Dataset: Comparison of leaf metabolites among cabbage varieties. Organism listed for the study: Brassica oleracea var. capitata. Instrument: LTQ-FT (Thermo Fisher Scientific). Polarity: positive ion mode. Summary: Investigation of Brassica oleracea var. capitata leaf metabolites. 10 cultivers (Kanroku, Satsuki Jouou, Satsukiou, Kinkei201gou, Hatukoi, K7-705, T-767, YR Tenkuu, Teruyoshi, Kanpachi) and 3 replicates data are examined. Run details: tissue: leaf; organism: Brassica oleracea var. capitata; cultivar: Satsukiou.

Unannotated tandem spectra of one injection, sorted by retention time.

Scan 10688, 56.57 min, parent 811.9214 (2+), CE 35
  308.184=3
  456.239=2
  666.468=15
  671.833=2
  680.272=49
  681.027=17
  723.030=14
  727.954=3
  728.606=5
  736.805=100
  737.513=46
  788.580=23
  793.688=10
  794.576=3
  802.241=8
  994.445=2
  995.449=3
  1065.489=5
  1066.496=7
  1067.502=3
  1164.541=7
  1165.596=19
  1166.611=6
  1221.518=3
  1222.550=8
  1223.552=3

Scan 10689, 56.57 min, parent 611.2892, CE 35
  174.187=4
  195.152=15
  196.174=6
  224.085=3
  236.200=7
  237.286=5
  365.319=6
  366.282=12
  367.339=5
  368.182=6
  369.300=11
  370.256=2
  381.304=2
  397.255=38
  398.275=97
  399.330=21
  405.067=2
  414.278=3
  435.242=3
  436.170=7
  437.202=9
  438.333=3
  448.218=48
  449.267=100
  450.268=26
  578.282=30
  579.268=10
  593.302=7

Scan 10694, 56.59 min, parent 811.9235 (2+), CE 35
  308.191=2
  666.287=11
  667.076=4
  680.311=54
  681.111=17
  722.859=12
  723.625=5
  727.887=3
  728.610=4
  736.849=100
  737.570=34
  788.519=24
  789.451=3
  793.682=8
  794.517=4
  802.204=7
  994.461=2
  995.470=4
  1065.468=4
  1066.477=6
  1067.511=3
  1164.569=7
  1165.593=16
  1166.591=7
  1221.629=3
  1222.649=8
  1223.633=4

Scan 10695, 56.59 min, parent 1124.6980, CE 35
  863.463=3
  864.641=2
  898.540=2
  994.625=8
  995.627=6
  1037.651=3
  1038.664=4
  1065.677=100
  1066.630=91
  1095.654=4
  1096.655=4
  1105.680=23
  1106.666=25

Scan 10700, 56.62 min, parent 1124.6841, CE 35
  863.469=3
  994.584=7
  995.735=6
  1037.652=3
  1038.717=3
  1065.703=100
  1066.630=78
  1095.676=4
  1096.655=3
  1105.687=22
  1106.659=19

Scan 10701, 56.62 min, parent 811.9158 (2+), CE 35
  308.230=3
  439.107=2
  666.222=15
  667.010=5
  680.268=54
  681.036=24
  722.866=13
  723.588=6
  728.171=5
  729.055=2
  736.805=100
  737.527=50
  788.578=22
  789.567=4
  793.423=4
  794.108=10
  802.262=9
  994.439=4
  995.395=4
  1065.523=5
  1066.516=9
  1067.512=3
  1164.543=8
  1165.611=20
  1166.596=9
  1221.622=2
  1222.590=9
  1223.628=4

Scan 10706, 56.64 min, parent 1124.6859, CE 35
  863.530=2
  994.589=7
  995.695=7
  1037.657=3
  1038.700=4
  1065.677=85
  1066.647=100
  1095.686=3
  1096.717=4
  1105.707=19
  1106.659=26

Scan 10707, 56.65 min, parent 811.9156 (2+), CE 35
  665.996=3
  666.608=10
  680.269=36
  681.030=13
  722.876=9
  723.657=5
  727.712=2
  736.973=100
  737.945=6
  788.355=12
  789.071=8
  793.701=8
  794.494=3
  802.175=5
  995.513=3
  1065.635=3
  1066.523=5
  1164.545=6
  1165.541=16
  1166.596=5
  1221.576=2
  1222.579=5
  1223.674=2

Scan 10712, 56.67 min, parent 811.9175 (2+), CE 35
  308.206=3
  456.238=2
  666.279=11
  667.018=6
  671.769=2
  680.264=45
  681.037=21
  722.861=13
  723.478=3
  728.173=6
  736.798=100
  737.507=44
  788.436=19
  789.074=10
  793.664=10
  794.616=3
  802.201=8
  994.447=2
  995.431=4
  1065.504=4
  1066.458=8
  1067.485=3
  1164.537=7
  1165.554=18
  1166.604=6
  1221.632=4
  1222.570=8
  1223.630=3

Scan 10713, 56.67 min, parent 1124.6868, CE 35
  863.603=2
  898.660=2
  994.601=8
  995.679=6
  1037.608=3
  1038.727=3
  1062.841=2
  1065.698=100
  1066.628=100
  1095.646=4
  1096.734=3
  1105.686=23
  1106.735=24

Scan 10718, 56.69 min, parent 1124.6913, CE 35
  863.546=2
  994.626=7
  995.751=5
  1037.684=4
  1038.648=3
  1065.700=100
  1066.639=75
  1095.641=4
  1096.641=3
  1105.693=22
  1106.656=19

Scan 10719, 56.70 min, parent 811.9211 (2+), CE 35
  665.824=3
  666.461=16
  667.463=3
  680.230=48
  681.023=21
  722.833=12
  723.634=6
  727.906=4
  728.577=4
  736.763=100
  737.474=60
  788.577=27
  789.398=5
  793.743=12
  794.575=4
  802.203=8
  994.467=2
  995.531=5
  1065.466=5
  1066.504=8
  1067.402=3
  1164.501=9
  1165.553=22
  1166.581=9
  1221.459=3
  1222.114=3
  1222.727=8
  1223.643=3
